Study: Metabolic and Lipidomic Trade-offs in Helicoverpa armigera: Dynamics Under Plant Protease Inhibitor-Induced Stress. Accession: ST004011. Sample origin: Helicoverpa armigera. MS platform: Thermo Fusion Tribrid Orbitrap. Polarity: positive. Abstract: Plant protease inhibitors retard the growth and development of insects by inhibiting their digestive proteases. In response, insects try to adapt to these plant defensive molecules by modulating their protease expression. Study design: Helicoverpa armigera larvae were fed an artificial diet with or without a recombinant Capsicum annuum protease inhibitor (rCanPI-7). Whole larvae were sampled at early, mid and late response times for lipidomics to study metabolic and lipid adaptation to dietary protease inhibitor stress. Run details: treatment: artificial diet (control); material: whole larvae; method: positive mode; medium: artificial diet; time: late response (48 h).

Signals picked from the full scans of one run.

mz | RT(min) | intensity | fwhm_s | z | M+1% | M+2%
456.2057 | 0.59 | 9.7e4 | 12 | - | - | -
264.1423 | 0.59 | 9.5e4 | 8 | - | - | -
337.1580 | 0.59 | 9.5e4 | 8 | - | - | -
260.1585 | 0.59 | 8.4e4 | 10 | - | - | -
670.3366 | 0.59 | 8.0e4 | 8 | - | - | -
455.2106 | 0.59 | 8.0e4 | 8 | - | - | -
343.1587 | 0.59 | 7.3e4 | 6 | - | - | -
356.1427 | 0.59 | 6.8e4 | 8 | - | - | -
341.1795 | 0.59 | 6.7e4 | 10 | - | - | -
592.2197 | 0.59 | 6.7e4 | 8 | - | - | -
578.2094 | 0.59 | 6.6e4 | 12 | - | - | -
476.3033 | 0.59 | 6.5e4 | 8 | - | - | -
273.1425 | 0.59 | 6.2e4 | 10 | - | - | -
434.2100 | 0.59 | 6.1e4 | 6 | - | - | -
302.1688 | 0.59 | 6.0e4 | 10 | - | - | -
243.0246 | 0.59 | 5.9e4 | 6 | - | - | -
361.0974 | 0.59 | 5.7e4 | 10 | - | - | -
331.1477 | 0.59 | 5.6e4 | 10 | - | - | -
298.1128 | 0.59 | 5.5e4 | 10 | - | - | -
314.1688 | 0.59 | 5.5e4 | 12 | - | - | -
404.2405 | 0.59 | 5.3e4 | 12 | - | - | -
402.1234 | 0.59 | 5.2e4 | 10 | - | - | -
297.1536 | 0.59 | 5.1e4 | 8 | - | - | -
256.1274 | 0.59 | 4.7e4 | 10 | - | - | -
284.0973 | 0.59 | 4.6e4 | 8 | - | - | -
329.1795 | 0.59 | 4.6e4 | 8 | - | - | -
453.3406 | 0.59 | 4.5e4 | 12 | - | - | -
500.2318 | 0.59 | 4.4e4 | 6 | - | - | -
395.0710 | 0.59 | 4.3e4 | 8 | - | - | -
579.2132 | 0.59 | 4.1e4 | 6 | - | - | -
621.3568 | 0.59 | 4.0e4 | 10 | - | - | -
328.1479 | 0.59 | 4.0e4 | 6 | - | - | -
493.2778 | 0.59 | 3.9e4 | 8 | - | - | -
534.2886 | 0.62 | 7.7e5 | 14 | 1 | 30 | -
294.1526 | 0.62 | 5.2e5 | 10 | 1 | 14 | -
282.0466 | 0.62 | 4.0e5 | 9 | - | - | -
280.0900 | 0.62 | 3.4e5 | 10 | - | - | -
515.1127 | 0.62 | 3.2e5 | 9 | - | - | -
307.0416 | 0.62 | 3.1e5 | 9 | - | - | -
283.1730 | 0.62 | 2.7e5 | 13 | - | - | -
351.1736 | 0.62 | 2.3e5 | 8 | - | - | -
381.0766 | 0.62 | 2.1e5 | 7 | - | - | -
261.1289 | 0.62 | 1.9e5 | 11 | - | - | -
395.0923 | 0.62 | 1.8e5 | 7 | - | - | -
397.2053 | 0.62 | 1.7e5 | 13 | - | - | -
478.1667 | 0.62 | 1.6e5 | 9 | - | - | -
260.0512 | 0.62 | 1.6e5 | 9 | - | - | -
557.1443 | 0.62 | 1.5e5 | 7 | - | - | -
433.0267 | 0.62 | 1.5e5 | 7 | - | - | -
345.0557 | 0.62 | 1.5e5 | 9 | - | - | -
279.1318 | 0.62 | 1.5e5 | 12 | - | - | -
459.3033 | 0.62 | 1.4e5 | 15 | 1 | 36 | -
553.2943 | 0.62 | 1.4e5 | 8 | - | - | -
258.1429 | 0.62 | 1.2e5 | 12 | - | - | -
273.0463 | 0.62 | 1.1e5 | 7 | - | - | -
316.1843 | 0.62 | 1.1e5 | 12 | - | - | -
448.2258 | 0.62 | 1.1e5 | 10 | - | - | -
363.1736 | 0.62 | 1.1e5 | 12 | - | - | -
452.2471 | 0.62 | 1.0e5 | 13 | - | - | -
286.1740 | 0.62 | 1.0e5 | 12 | - | - | -
556.2702 | 0.62 | 9.1e4 | 10 | - | - | -
608.2511 | 0.62 | 8.7e4 | 9 | - | - | -
355.1950 | 0.62 | 8.7e4 | 12 | - | - | -
510.1336 | 0.62 | 8.5e4 | 9 | - | - | -
399.1247 | 0.62 | 8.5e4 | 10 | - | - | -
343.1951 | 0.62 | 8.3e4 | 8 | - | - | -
344.1790 | 0.62 | 7.8e4 | 10 | - | - | -
401.1292 | 0.62 | 7.5e4 | 7 | - | - | -
358.1947 | 0.62 | 7.2e4 | 11 | - | - | -
541.2580 | 0.62 | 6.8e4 | 7 | - | - | -
330.1995 | 0.62 | 6.7e4 | 7 | - | - | -
460.2258 | 0.62 | 6.6e4 | 10 | - | - | -
324.1629 | 0.62 | 6.6e4 | 8 | - | - | -
391.2054 | 0.62 | 6.5e4 | 8 | - | - | -
432.2775 | 0.62 | 6.5e4 | 8 | - | - | -
344.1315 | 0.62 | 6.3e4 | 8 | - | - | -
286.1376 | 0.62 | 6.3e4 | 10 | - | - | -
673.2913 | 0.62 | 6.2e4 | 7 | - | - | -
364.1952 | 0.62 | 6.0e4 | 14 | - | - | -
588.1870 | 0.62 | 5.8e4 | 14 | - | - | -
440.2472 | 0.62 | 5.8e4 | 8 | - | - | -
345.1633 | 0.62 | 5.8e4 | 16 | - | - | -
401.2843 | 0.62 | 5.7e4 | 9 | - | - | -
326.1687 | 0.62 | 5.7e4 | 7 | - | - | -
761.3902 | 0.62 | 5.3e4 | 9 | - | - | -
258.1792 | 0.62 | 5.1e4 | 11 | - | - | -
502.2627 | 0.62 | 5.1e4 | 9 | - | - | -
384.2104 | 0.62 | 5.1e4 | 13 | - | - | -
437.2367 | 0.62 | 4.8e4 | 11 | - | - | -
332.2155 | 0.62 | 4.6e4 | 9 | - | - | -
374.2145 | 0.62 | 4.4e4 | 10 | - | - | -
359.2263 | 0.62 | 4.2e4 | 8 | - | - | -
441.2312 | 0.62 | 3.7e4 | 7 | - | - | -
281.1474 | 0.62 | 3.6e4 | 9 | - | - | -
321.1286 | 0.65 | 9.2e5 | 9 | 1 | 13 | -
257.9910 | 0.65 | 7.3e5 | 7 | - | - | -
415.0984 | 0.65 | 7.0e5 | 9 | 1 | 19 | 15
273.1191 | 0.65 | 5.1e5 | 7 | - | - | -
382.1880 | 0.65 | 5.1e5 | 7 | 1 | 24 | -
371.2374 | 0.65 | 4.9e5 | 7 | - | - | -
